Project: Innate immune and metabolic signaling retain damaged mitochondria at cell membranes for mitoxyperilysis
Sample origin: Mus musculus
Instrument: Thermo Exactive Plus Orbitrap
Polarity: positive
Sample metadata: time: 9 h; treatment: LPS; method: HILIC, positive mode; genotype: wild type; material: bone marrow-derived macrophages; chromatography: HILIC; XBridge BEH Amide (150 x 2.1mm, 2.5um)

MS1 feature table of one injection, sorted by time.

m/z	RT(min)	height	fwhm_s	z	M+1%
538.3863	10.82	1.0e6	11	-	-
599.5023	10.82	9.2e5	11	-	-
550.3864	10.82	8.7e5	9	-	-
161.1171	10.82	7.4e5	330	-	-
322.2974	10.82	6.8e5	28	-	-
760.5087	10.82	5.7e5	23	1	43
452.3128	10.82	5.3e5	14	-	-
229.2657	10.82	3.4e5	16	-	-
881.5105	10.82	3.2e5	21	-	-
164.1390	10.82	2.8e5	118	-	-
521.3428	10.82	2.6e5	16	-	-
505.5214	10.82	2.0e5	11	-	-
400.3412	10.86	2.0e6	9	-	-
304.2990	10.86	1.6e6	11	1	21
309.1113	10.86	1.5e6	11	-	-
784.5064	10.86	1.1e6	37	-	-
316.2109	10.86	1.1e6	11	-	-
601.5183	10.86	8.2e5	14	1	44
135.0803	10.86	7.4e5	11	-	-
568.3384	10.86	7.0e5	16	-	-
482.2609	10.86	6.2e5	7	-	-
538.4226	10.86	6.1e5	9	-	-
792.5623	10.86	4.9e5	75	-	-
570.3541	10.86	2.9e5	14	-	-
861.5438	10.86	2.1e5	21	-	-
519.5374	10.90	2.9e6	9	1	41
460.2790	10.90	2.4e6	11	1	24
885.5434	10.90	1.4e6	14	1	40
880.5875	10.90	1.2e6	16	1	46
734.4943	10.90	8.9e5	32	1	47
212.1754	10.90	8.6e5	58	-	-
863.5611	10.90	8.6e5	11	1	53
813.5424	10.90	6.4e5	84	-	-
815.6968	10.90	4.7e5	32	1	53
786.5254	10.90	3.0e5	39	-	-
883.5272	10.90	2.5e5	9	-	-
85.0396	10.90	2.1e5	23	-	-
575.5021	10.94	1.1e6	11	1	39
90.0630	10.94	5.1e5	179	-	-
340.3927	10.94	4.2e5	18	-	-
545.3415	10.94	4.2e5	18	-	-
82.0525	10.94	3.5e5	16	-	-
857.5110	10.94	3.1e5	9	-	-
835.5265	10.94	3.1e5	37	-	-
756.4747	10.94	2.6e5	32	-	-
311.2992	10.94	2.4e5	9	-	-
631.5648	10.94	2.4e5	16	-	-
231.1738	10.94	2.1e5	261	-	-
605.5496	10.97	2.3e6	18	1	43
510.3910	10.97	1.8e6	9	-	-
309.3022	10.97	8.4e5	14	-	-
859.5267	10.97	8.3e5	14	1	44
854.5713	10.97	6.5e5	14	1	52
294.2662	10.97	3.6e5	12	-	-
776.5403	10.97	3.1e5	56	1	58
591.5337	10.97	3.0e5	14	-	-
708.4784	10.97	2.5e5	28	-	-
806.4885	10.97	2.4e5	63	-	-
278.1848	11.01	1.8e6	14	2	33
520.3391	11.01	1.2e6	25	-	-
837.5437	11.01	8.2e5	18	-	-
555.3625	11.01	8.0e5	14	1	30
508.3391	11.01	7.9e5	9	-	-
372.3098	11.01	7.9e5	9	-	-
549.4872	11.01	6.8e5	12	-	-
449.4587	11.01	2.4e5	14	-	-
554.3913	11.05	1.2e6	9	-	-
308.2818	11.05	1.1e6	32	-	-
282.1188	11.05	4.4e5	32	-	-
310.2788	11.05	3.8e5	32	-	-
551.5029	11.05	2.9e5	16	-	-
191.1428	11.05	2.7e5	16	-	-
504.3053	11.09	3.0e6	12	1	27
432.2371	11.09	2.4e6	12	-	-
812.5391	11.09	1.4e6	68	-	-
309.1112	11.09	1.3e6	12	-	-
119.0854	11.09	9.1e5	9	-	-
526.2873	11.09	7.4e5	9	-	-
736.5106	11.09	4.2e5	49	1	52
81.0446	11.09	2.0e5	37	-	-
502.2897	11.13	6.9e5	12	-	-
504.3417	11.13	3.6e5	14	-	-
480.3439	11.17	8.1e5	9	-	-
326.3771	11.17	2.6e5	14	-	-
294.1361	11.17	2.2e5	54	-	-
466.3282	11.21	2.2e6	9	1	25
476.2739	11.21	1.3e6	9	-	-
270.3148	11.21	1.1e6	19	-	-
144.0654	11.21	7.4e5	24	-	-
161.0919	11.21	5.5e5	14	-	-
490.2896	11.21	3.1e5	9	-	-
464.3126	11.24	2.9e6	9	1	25
431.2940	11.24	4.2e5	9	-	-
323.4711	11.24	3.8e5	14	-	-
323.7222	11.24	3.3e5	14	-	-
286.2004	11.24	3.1e5	17	-	-
147.0763	11.24	2.8e5	14	-	-
110.0199	11.24	2.5e5	40	-	-
246.1595	11.24	2.4e5	24	-	-
546.3528	11.28	8.3e5	7	-	-
198.1599	11.28	8.2e5	79	-	-
274.2733	11.28	3.2e5	14	-	-
452.2762	11.28	3.0e5	24	-	-
430.3881	11.28	2.5e5	12	-	-
460.2790	11.32	9.3e5	9	-	-
510.3546	11.32	7.0e5	9	-	-
363.2883	11.32	6.3e5	12	-	-
243.1822	11.32	3.8e5	21	-	-
361.2726	11.36	1.4e6	12	-	-
518.3210	11.40	1.6e6	10	-	-
508.3752	11.40	8.7e5	7	-	-
643.2828	11.40	5.8e5	12	-	-
192.0687	11.40	3.6e5	12	-	-
494.3233	11.44	2.0e6	10	-	-
621.2996	11.44	9.7e5	12	1	25
284.2939	11.44	7.3e5	14	-	-
336.5667	11.44	6.2e5	12	3	65
581.3072	11.44	4.5e5	10	-	-
504.3478	11.44	3.7e5	10	2	82
240.0894	11.44	2.8e5	19	-	-
122.0711	11.44	2.6e5	73	-	-
252.6770	11.44	2.3e5	10	-	-
482.3595	11.48	2.1e6	10	-	-
194.1537	11.48	1.1e6	12	-	-
504.3053	11.48	9.7e5	10	-	-
252.1084	11.48	9.3e5	26	-	-
186.2214	11.48	4.3e5	28	-	-
252.2679	11.48	3.8e5	12	-	-
298.2731	11.48	2.9e5	14	-	-
192.0514	11.48	2.8e5	35	-	-
337.2726	11.48	2.4e5	10	-	-
526.3132	11.52	2.6e6	26	1	24
480.3075	11.52	1.4e6	12	-	-
155.9740	11.52	6.9e5	40	-	-
548.2954	11.52	6.6e5	24	1	30
197.0006	11.52	3.4e5	38	-	-
168.1260	11.52	3.0e5	70	-	-
570.2759	11.52	2.0e5	12	-	-
468.3074	11.56	2.2e6	10	-	-
524.2975	11.56	4.3e5	38	-	-
272.2577	11.56	2.4e5	10	-	-
131.9297	11.56	2.3e5	19	-	-
286.2732	11.56	2.2e5	17	-	-
454.2918	11.60	2.0e6	10	1	20
130.0862	11.60	2.0e6	42	1	7
228.2317	11.60	9.9e5	12	-	-
324.2634	11.60	6.2e5	14	-	-
169.1333	11.60	5.1e5	19	-	-
267.2059	11.60	3.3e5	14	-	-
313.2726	11.60	2.2e5	10	-	-
151.0613	11.64	4.4e5	26	-	-
111.0552	11.64	3.8e5	105	-	-
98.5119	11.64	3.1e5	38	-	-
172.9562	11.64	2.1e5	38	-	-
381.1869	11.68	2.5e6	14	1	19
137.0644	11.68	4.6e5	14	-	-
230.2473	11.68	2.1e5	21	-	-
601.3335	11.72	2.5e6	14	1	29
341.3038	11.72	1.1e6	12	1	25
91.0540	11.72	1.1e6	9	-	-
645.2967	11.72	7.2e5	12	-	-
244.2265	11.72	5.6e5	19	-	-
182.1902	11.72	3.9e5	14	-	-
498.2817	11.72	3.5e5	23	-	-
565.3123	11.72	2.1e5	9	-	-
337.1415	11.72	2.0e5	148	-	-
581.3071	11.76	2.4e6	12	1	32
621.2988	11.76	1.2e6	12	1	30
599.3178	11.76	8.6e5	12	1	36
297.2891	11.76	3.6e5	12	-	-
217.1542	11.76	3.0e5	75	-	-
273.2165	11.76	2.4e5	16	-	-
338.2791	11.80	1.6e6	9	-	-
281.2215	11.80	1.1e6	12	-	-
556.3958	11.80	8.4e5	7	-	-
587.3541	11.80	7.5e5	14	1	33
362.7577	11.80	6.3e5	12	2	38
420.3179	11.80	4.5e5	323	-	-
205.1544	11.80	4.1e5	9	-	-
137.0277	11.80	3.0e5	19	-	-
242.1744	11.80	2.7e5	9	-	-
212.1641	11.80	2.2e5	12	-	-
226.1797	11.84	2.7e6	9	-	-
210.1346	11.84	2.4e6	23	-	-
245.0762	11.84	1.5e6	26	1	13
273.0834	11.84	1.4e6	21	1	11
456.1247	11.84	1.2e6	16	1	21
313.1537	11.84	5.9e5	19	-	-
110.0347	11.84	4.6e5	14	-	-
272.0995	11.84	4.0e5	9	-	-
349.9569	11.84	2.3e5	59	-	-
720.0165	11.84	2.1e5	151	-	-
183.1007	11.84	2.0e5	28	-	-
267.0581	11.87	1.4e6	26	1	10
184.1443	11.87	1.3e6	52	-	-
119.0351	11.87	9.3e5	16	-	-
108.0735	11.87	8.8e5	388	-	-
585.3385	11.87	7.3e5	12	1	40
504.3472	11.87	4.9e5	12	2	68
460.2683	11.87	2.9e5	23	-	-
137.0285	11.87	2.4e5	14	-	-
336.9012	11.87	2.4e5	12	-	-
137.0874	11.91	8.3e5	14	-	-
106.0861	11.91	7.0e5	9	-	-
595.2841	11.91	4.6e5	12	-	-
174.1487	11.91	4.3e5	14	-	-
573.3018	11.91	3.8e5	12	-	-
184.1694	11.91	2.5e5	12	-	-
128.1068	11.91	2.4e5	14	-	-
60.0639	11.91	2.1e5	118	-	-
343.2104	11.95	1.2e6	319	-	-
170.0962	11.95	8.1e5	328	-	-
555.2913	11.95	7.7e5	14	1	39
257.1893	11.95	5.2e5	316	-	-
243.1737	11.95	5.0e5	321	-	-
271.2049	11.95	2.7e5	286	-	-
156.1382	11.95	2.2e5	16	-	-
124.0868	11.99	1.0e6	33	-	-
123.0793	11.99	6.1e5	12	-	-
269.1376	11.99	6.0e5	328	-	-
181.0094	11.99	4.2e5	21	-	-
156.0653	11.99	4.0e5	30	-	-
146.0809	11.99	3.3e5	14	-	-
211.1380	11.99	2.3e5	19	-	-
195.0987	12.03	2.6e6	23	-	-
419.3145	12.03	1.5e6	328	-	-
295.0652	12.03	1.4e6	9	-	-
119.0351	12.03	1.2e6	23	-	-
137.0883	12.03	6.9e5	21	-	-
137.0037	12.03	6.3e5	19	-	-
86.0599	12.03	6.2e5	21	-	-
196.1693	12.03	5.2e5	9	-	-
405.1383	12.03	5.0e5	9	-	-
208.1694	12.03	4.6e5	14	-	-
253.1907	12.03	4.6e5	9	-	-
204.0686	12.03	2.3e5	130	-	-
250.1041	12.07	2.4e6	9	-	-
148.1119	12.07	5.5e5	19	-	-
144.0654	12.07	5.4e5	26	-	-
346.9986	12.07	5.3e5	101	-	-
559.3225	12.07	5.3e5	12	-	-
433.3302	12.07	4.9e5	263	-	-
265.1037	12.07	4.8e5	23	-	-
254.0878	12.07	4.5e5	21	-	-
325.0163	12.07	4.4e5	23	-	-
289.0398	12.07	4.0e5	26	-	-
161.0919	12.07	3.9e5	26	-	-
133.0493	12.07	3.9e5	35	-	-
282.0826	12.07	2.4e5	19	-	-
396.0078	12.07	2.1e5	42	-	-
115.0631	12.11	7.4e5	23	-	-
181.1626	12.11	4.3e5	319	-	-
248.0638	12.11	3.7e5	19	-	-
273.2203	12.11	2.1e5	61	-	-
116.0704	12.11	2.1e5	35	-	-
142.1590	12.15	2.7e6	9	-	-
140.1432	12.15	1.4e6	12	-	-
269.1850	12.15	1.1e6	12	-	-
367.1713	12.15	9.9e5	14	-	-
241.1582	12.15	2.2e5	215	-	-
160.1331	12.18	2.6e6	12	-	-
206.0843	12.18	1.9e6	59	1	9
236.0946	12.18	1.6e6	130	1	13
279.1693	12.18	1.5e6	16	1	23
213.1594	12.18	1.1e6	9	-	-
339.1400	12.18	1.1e6	21	1	21
149.0232	12.18	4.5e5	249	-	-
284.1342	12.18	4.1e5	26	-	-
371.3145	12.18	3.6e5	305	-	-
187.1551	12.18	3.5e5	19	-	-
235.1800	12.18	3.2e5	21	-	-
381.1870	12.22	1.6e6	14	1	21
202.1800	12.22	1.1e6	9	-	-
267.9857	12.22	8.2e5	16	-	-
290.1227	12.22	7.4e5	28	-	-
329.1585	12.22	4.4e5	319	-	-
274.0915	12.22	4.3e5	16	-	-
292.1021	12.22	3.7e5	16	-	-
290.0016	12.22	3.5e5	101	-	-
588.3532	12.22	3.3e5	9	-	-
245.1893	12.22	3.2e5	234	-	-
80.0494	12.22	3.2e5	21	-	-
73.0277	12.22	3.0e5	23	-	-
201.1596	12.22	2.6e5	21	-	-
285.2415	12.22	2.6e5	164	-	-
716.0227	12.22	2.5e5	31	-	-
258.1075	12.22	2.5e5	21	-	-
268.0386	12.22	2.4e5	9	-	-
398.0047	12.22	2.2e5	21	-	-
289.1208	12.22	2.1e5	19	-	-
520.5080	12.22	2.1e5	12	-	-
282.2534	12.22	2.0e5	28	-	-
137.0586	12.26	1.2e6	28	-	-
134.1175	12.26	9.4e5	94	-	-
73.0282	12.26	9.0e5	21	-	-
61.0285	12.26	7.2e5	21	-	-
362.7578	12.26	6.9e5	9	2	57
71.0126	12.26	5.6e5	21	-	-
263.0954	12.26	5.4e5	16	1	23
178.0718	12.26	5.3e5	23	-	-
700.5693	12.26	5.2e5	12	1	52
69.0334	12.26	4.5e5	23	-	-
178.0530	12.26	3.7e5	70	-	-
242.1748	12.26	3.4e5	9	-	-
61.0280	12.26	3.4e5	23	-	-
160.1807	12.26	3.3e5	44	-	-
135.0535	12.26	3.1e5	19	-	-
347.9599	12.26	2.8e5	133	-	-
267.0915	12.26	2.6e5	9	-	-
91.6219	12.26	2.4e5	21	-	-
85.0282	12.26	2.4e5	14	-	-
361.2210	12.26	2.1e5	92	-	-
291.9985	12.26	2.1e5	75	-	-
227.1247	12.30	3.0e6	19	1	8
290.0852	12.30	1.7e6	14	-	-
172.1191	12.30	1.4e6	23	-	-
267.9888	12.30	1.3e6	21	-	-
403.2315	12.30	1.3e6	319	-	-
136.0482	12.30	5.7e5	19	-	-
381.1618	12.30	4.8e5	16	-	-
229.1582	12.30	4.3e5	286	-	-
116.1433	12.30	3.8e5	19	-	-
247.1436	12.30	3.6e5	23	-	-
164.1389	12.30	2.7e5	82	-	-
267.9824	12.30	2.0e5	19	-	-
101.0960	12.34	3.0e6	356	1	8
239.1750	12.34	4.3e5	9	-	-
103.1310	12.38	2.6e5	57	-	-
302.1955	12.38	2.3e5	14	-	-
117.1133	12.38	2.1e5	66	-	-
138.1277	12.42	2.3e6	14	1	9
82.9448	12.42	2.0e6	55	-	-
112.0504	12.42	1.6e6	28	-	-
343.0046	12.42	1.2e6	127	-	-
345.0016	12.42	9.8e5	130	-	-
341.0075	12.42	6.3e5	132	-	-
208.0714	12.42	5.3e5	12	-	-
183.9958	12.42	4.0e5	71	-	-
718.0197	12.42	2.9e5	111	-	-
181.9987	12.46	4.2e5	66	-	-
524.2978	12.50	6.6e5	19	1	27
238.0930	12.50	2.2e5	14	-	-
139.0502	12.58	1.5e6	21	-	-
155.9741	12.58	1.0e6	10	-	-
353.1155	12.58	8.1e5	48	1	20
131.9297	12.58	5.7e5	9	-	-
548.2955	12.58	4.6e5	14	1	29
197.0006	12.58	4.1e5	9	-	-
172.9562	12.58	3.6e5	9	-	-
215.1751	12.58	2.5e5	17	-	-
526.3134	12.62	2.7e6	14	1	24
363.2884	12.62	6.2e5	12	-	-
227.1750	12.62	3.0e5	17	-	-
166.0722	12.66	5.1e5	21	-	-
361.2727	12.70	1.8e6	10	-	-
116.0454	12.70	7.2e5	24	-	-
136.0215	12.70	3.3e5	163	-	-
603.2920	12.70	2.8e5	17	-	-
202.1072	12.74	1.8e6	21	1	10
242.0994	12.74	1.3e6	21	1	9
97.0760	12.74	8.7e5	12	-	-
621.3004	12.74	7.3e5	12	1	30
184.0967	12.74	7.1e5	19	-	-
281.1158	12.74	4.6e5	26	-	-
90.0549	12.74	3.8e5	19	-	-
203.0149	12.74	2.4e5	19	-	-
367.1714	12.78	1.3e6	14	1	17
88.1120	12.78	7.7e5	12	-	-
171.2076	12.78	5.3e5	12	-	-
498.2819	12.78	3.8e5	17	-	-
198.1599	12.78	3.1e5	24	-	-
181.0330	12.78	2.7e5	21	-	-
172.1462	12.81	3.0e6	12	-	-
280.2142	12.81	2.4e6	9	-	-
153.1385	12.81	1.8e6	12	-	-
136.1120	12.81	1.8e6	9	-	-
159.0512	12.81	1.6e6	24	1	6
377.1445	12.81	1.2e6	24	-	-
260.1850	12.81	9.9e5	12	1	18
170.1413	12.81	8.4e5	9	-	-
282.2113	12.81	7.5e5	12	-	-
152.0566	12.81	5.4e5	24	-	-
126.0661	12.81	2.9e5	24	-	-
195.1143	12.81	2.4e5	64	-	-
391.1754	12.81	2.1e5	12	-	-
156.1382	12.81	2.1e5	29	-	-
197.1283	12.81	2.0e5	48	-	-
601.3337	12.85	2.5e6	9	1	28
155.9741	12.85	1.8e6	12	-	-
623.3147	12.85	1.6e6	9	-	-
341.3040	12.85	1.0e6	9	-	-
197.0006	12.85	8.4e5	12	-	-
131.9297	12.85	7.3e5	12	-	-
132.1018	12.85	6.9e5	26	-	-
180.0765	12.85	2.8e5	21	-	-
298.1137	12.85	2.6e5	29	-	-
167.0637	12.89	5.5e5	14	-	-
162.0581	12.89	2.4e5	90	-	-
581.3072	12.93	2.8e6	10	1	30
157.1335	12.93	2.4e6	17	1	9
